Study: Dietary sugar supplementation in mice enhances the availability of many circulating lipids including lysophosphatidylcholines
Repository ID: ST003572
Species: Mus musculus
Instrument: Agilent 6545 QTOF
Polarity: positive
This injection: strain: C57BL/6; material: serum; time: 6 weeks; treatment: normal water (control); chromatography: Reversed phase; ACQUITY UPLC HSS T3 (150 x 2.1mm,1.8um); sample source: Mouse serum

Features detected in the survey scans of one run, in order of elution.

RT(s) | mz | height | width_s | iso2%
269 | 543.5 | 1.1e3 | 2 | -
269 | 354.3 | 5.9e2 | 9 | -
269 | 892.5 | 3.1e2 | 5 | -
270 | 518.3 | 4.1e2 | 7 | -
270 | 1496.6 | 3.0e2 | 4 | -
270 | 372.3 | 1.6e3 | 8 | -
270 | 588.8 | 4.1e2 | 4 | -
270 | 283.3 | 4.0e2 | 30 | -
271 | 595.4 | 8.0e2 | 11 | -
271 | 286.3 | 3.9e2 | 15 | -
271 | 394.3 | 5.8e2 | 10 | -
272 | 284.3 | 7.4e2 | 8 | -
272 | 644.5 | 1.3e3 | 14 | -
273 | 265.3 | 3.7e2 | 7 | -
273 | 848.5 | 3.5e2 | 10 | -
273 | 572.4 | 3.2e2 | 3 | -
274 | 595.9 | 5.5e2 | 14 | -
274 | 1128.7 | 4.1e2 | 9 | -
274 | 573.9 | 6.7e2 | 11 | -
274 | 287.2 | 5.1e2 | 7 | -
275 | 573.4 | 8.0e2 | 13 | -
275 | 543.4 | 4.9e2 | 6 | -
275 | 786.8 | 3.1e2 | 7 | -
276 | 370.2 | 8.5e2 | 8 | -
276 | 601.5 | 6.2e2 | 18 | -
276 | 214.9 | 3.1e2 | 7 | -
277 | 283.3 | 4.8e2 | 2 | -
277 | 672.3 | 4.0e2 | 8 | -
278 | 293.1 | 5.7e2 | 9 | -
278 | 534.3 | 5.9e2 | 8 | -
278 | 370.1 | 3.7e2 | 7 | -
278 | 456.2 | 3.5e2 | 8 | -
279 | 551.3 | 8.5e2 | 12 | -
279 | 704.9 | 3.2e2 | 6 | -
279 | 655.3 | 1.2e3 | 10 | -
279 | 383.1 | 7.2e2 | 9 | -
279 | 551.8 | 5.0e2 | 14 | -
279 | 1078.8 | 3.5e2 | 8 | -
280 | 562.3 | 1.5e3 | 9 | -
280 | 533.3 | 1.5e3 | 10 | -
